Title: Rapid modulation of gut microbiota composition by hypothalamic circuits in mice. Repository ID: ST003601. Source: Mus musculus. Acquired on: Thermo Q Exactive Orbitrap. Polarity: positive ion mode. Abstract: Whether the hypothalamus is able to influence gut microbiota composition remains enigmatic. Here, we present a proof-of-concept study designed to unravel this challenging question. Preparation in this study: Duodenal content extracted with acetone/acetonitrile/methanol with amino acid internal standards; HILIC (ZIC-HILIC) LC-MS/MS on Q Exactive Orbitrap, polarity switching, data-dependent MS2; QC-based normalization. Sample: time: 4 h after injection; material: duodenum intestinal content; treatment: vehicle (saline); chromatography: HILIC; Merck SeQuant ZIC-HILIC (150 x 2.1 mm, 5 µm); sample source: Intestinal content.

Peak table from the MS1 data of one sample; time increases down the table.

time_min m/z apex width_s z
2.29 568.3113 2.3e5 13 -
2.29 83.0809 1.8e5 69 -
2.29 148.0968 1.8e5 16 -
2.29 204.0866 1.2e5 20 -
2.29 209.0920 1.1e5 39 -
2.29 340.1571 7.3e4 13 -
2.29 349.2078 6.8e4 13 -
2.29 515.2863 4.0e4 23 -
2.29 211.1076 3.9e4 20 -
2.34 413.2755 8.9e5 13 1
2.34 217.1182 8.8e5 13 -
2.34 272.1602 4.6e5 20 1
2.34 282.1195 3.6e5 13 -
2.34 261.1443 2.9e5 13 -
2.34 496.3122 2.5e5 23 1
2.34 277.0850 2.1e5 10 -
2.34 145.0972 1.6e5 13 -
2.34 510.2700 1.4e5 23 -
2.34 581.3654 1.2e5 13 -
2.34 106.0525 8.1e4 36 -
2.34 364.1865 7.6e4 16 -
2.34 314.1706 7.5e4 16 -
2.34 158.0965 7.2e4 16 -
2.34 445.2653 7.1e4 36 -
2.34 528.2806 6.5e4 56 -
2.34 126.0914 6.5e4 23 -
2.34 156.1383 6.4e4 26 -
2.34 468.2815 5.4e4 23 -
2.34 429.2340 4.7e4 36 -
2.34 385.2730 4.5e4 16 -
2.40 836.5431 6.6e5 16 1
2.40 357.2129 5.0e5 16 1
2.40 258.1447 2.8e5 16 -
2.40 629.3325 2.7e5 13 -
2.40 162.0760 1.7e5 13 -
2.40 427.2549 1.6e5 20 -
2.40 392.1915 1.5e5 16 -
2.40 176.0917 1.0e5 20 -
2.40 812.5430 1.0e5 13 -
2.40 484.2762 8.5e4 13 -
2.40 448.2537 8.4e4 23 -
2.40 457.2653 7.0e4 23 -
2.40 374.1628 5.2e4 20 -
2.40 235.0745 4.7e4 26 -
2.45 180.0879 8.2e5 13 -
2.45 399.2599 5.5e5 13 1
2.45 486.2921 4.7e5 13 -
2.45 359.1920 4.2e5 16 -
2.45 142.1227 2.6e5 20 -
2.45 514.2643 2.5e5 13 1
2.45 161.0921 2.4e5 16 -
2.45 540.3383 1.4e5 16 -
2.45 376.2188 1.3e5 10 -
2.45 480.2778 1.1e5 36 1
2.45 383.2287 8.1e4 23 -
2.45 259.1286 7.7e4 13 -
2.45 374.1917 5.4e4 13 -
2.45 564.3583 4.7e4 30 -
2.45 178.1226 4.5e4 78 -
2.50 123.0854 7.0e5 10 1
2.50 390.1756 6.0e5 13 -
2.50 210.1488 2.6e5 20 -
2.50 193.0860 1.9e5 13 -
2.50 593.4418 1.6e5 13 2
2.50 304.1323 1.5e5 13 -
2.50 362.1376 1.4e5 10 -
2.50 418.2255 1.4e5 13 -
2.50 557.3621 1.1e5 13 -
2.50 388.1531 1.1e5 13 -
2.50 287.1598 9.7e4 56 -
2.50 206.1025 9.3e4 29 -
2.50 482.3292 9.0e4 23 -
2.50 450.2698 8.0e4 23 -
2.50 573.3562 7.8e4 16 -
2.50 443.2125 6.4e4 23 -
2.50 391.1611 4.3e4 16 -
2.56 362.2030 1.2e6 13 -
2.56 170.0807 7.6e5 13 -
2.56 544.3129 3.8e5 23 1
2.56 147.0764 3.8e5 16 -
2.56 256.1290 3.1e5 13 -
2.56 434.2380 2.7e5 13 -
2.56 129.0658 2.2e5 49 -
2.56 223.1691 1.6e5 16 -
2.56 144.0655 1.6e5 26 -
2.56 512.2676 1.1e5 13 -
2.56 346.1429 1.0e5 13 -
2.56 642.4200 5.6e4 13 -
2.56 443.2495 4.5e4 23 -
2.61 403.2183 1.6e6 13 1
2.61 118.0862 1.3e6 42 -
2.61 529.2940 1.2e6 16 1
2.61 74.0965 9.2e5 128 -
2.61 321.1112 8.7e5 13 -
2.61 276.1010 6.7e5 10 -
2.61 788.5431 5.2e5 13 1
2.61 320.1602 4.5e5 10 -
2.61 292.1210 3.8e5 10 -
2.61 371.2284 2.7e5 26 -
2.61 420.2449 2.6e5 13 -
2.61 385.2441 2.6e5 13 -
2.61 226.1436 2.4e5 16 -
2.61 790.5580 2.3e5 16 1
2.61 666.3844 1.8e5 16 -
2.61 315.1369 1.7e5 20 -
2.61 202.1073 1.7e5 16 -
2.61 431.2495 1.6e5 13 -
2.61 387.2234 1.3e5 13 -
2.61 168.0655 1.1e5 13 -
2.61 348.1472 1.1e5 13 -
2.61 146.0270 1.1e5 49 -
2.61 284.1602 1.0e5 16 -
2.61 484.3131 9.6e4 13 -
2.61 337.2727 9.1e4 26 -
2.61 318.1656 9.1e4 33 -
2.61 385.2077 8.5e4 13 -
2.61 786.5270 6.3e4 13 -
2.61 168.1230 4.3e4 65 -
2.61 145.1083 4.2e4 52 -
2.67 100.0757 1.7e6 78 1
2.67 118.0684 1.4e6 13 -
2.67 340.2590 5.6e5 13 -
2.67 189.0869 4.4e5 13 -
2.67 171.0844 3.4e5 13 -
2.67 512.3075 2.8e5 13 -
2.67 139.0502 2.4e5 13 -
2.67 498.3255 2.1e5 23 -
2.67 657.2907 2.1e5 13 -
2.67 83.0805 2.0e5 33 -
2.67 276.1261 2.0e5 10 -
2.67 173.0849 2.0e5 13 -
2.67 263.0847 1.4e5 10 -
2.67 207.0569 1.2e5 13 -
2.67 442.2654 1.2e5 29 -
2.67 357.2857 1.1e5 16 -
2.67 114.0550 1.0e5 20 -
2.67 628.4049 6.9e4 20 -
2.67 128.0818 6.2e4 92 -
2.67 377.3240 4.9e4 94 -
2.67 494.3109 4.5e4 13 -
2.67 225.1484 4.3e4 23 -
2.67 81.0643 4.2e4 137 -
2.67 85.0606 3.9e4 39 -
2.67 148.1120 3.8e4 26 -
2.67 459.2445 3.7e4 16 -
2.72 498.2882 1.6e6 26 1
2.72 466.3159 1.5e6 13 1
2.72 510.3284 1.2e6 23 1
2.72 513.2984 3.3e5 23 1
2.72 162.1276 3.2e5 13 -
2.72 309.0747 2.6e5 13 -
2.72 428.2497 2.5e5 23 1
2.72 438.2694 2.1e5 13 -
2.72 152.0541 1.9e5 13 -
2.72 292.0481 1.5e5 13 -
2.72 282.0825 1.3e5 23 -
2.72 430.2944 1.1e5 10 -
2.72 84.0443 1.1e5 117 -
2.72 297.1443 5.2e4 26 -
2.72 435.2231 5.0e4 20 -
2.78 130.0499 1.2e6 16 1
2.78 331.2047 5.5e5 20 1
2.78 416.2134 4.8e5 13 1
2.78 245.0952 3.8e5 16 -
2.78 433.2407 1.6e5 16 -
2.78 171.0762 1.1e5 23 -
2.78 171.1126 1.0e5 20 -
2.78 388.2072 9.3e4 16 -
2.78 360.1758 7.8e4 16 -
2.78 181.0970 7.3e4 26 -
2.78 316.1863 7.0e4 20 -
2.78 470.2608 4.6e4 16 -
2.78 203.1390 4.3e4 42 -
2.83 184.0604 1.2e6 16 1
2.83 229.1181 7.2e5 23 1
2.83 294.2060 5.2e5 13 -
2.83 163.0567 4.0e5 13 -
2.83 201.1233 3.7e5 16 -
2.83 189.1233 3.6e5 16 -
2.83 228.0865 3.5e5 13 -
2.83 212.0916 1.8e5 23 -
2.83 526.2643 1.5e5 16 -
2.83 615.4547 1.1e5 23 2
2.83 175.1075 1.1e5 13 -
2.83 518.2811 8.4e4 16 -
2.83 166.0500 7.7e4 20 -
2.83 273.1442 7.3e4 26 -
2.83 494.2568 6.3e4 23 -
2.83 462.2331 5.8e4 29 -
2.83 655.2755 5.5e4 13 -
2.83 309.2251 5.3e4 13 -
2.83 380.1920 3.8e4 16 -
2.89 330.2019 1.1e6 13 -
2.89 162.0513 7.0e5 13 -
2.89 327.1005 4.0e5 26 1
2.89 168.0612 3.6e5 13 -
2.89 167.0687 2.6e5 13 -
2.89 162.0495 2.4e5 13 -
2.89 116.0528 2.3e5 13 -
2.89 162.1124 2.0e5 16 -
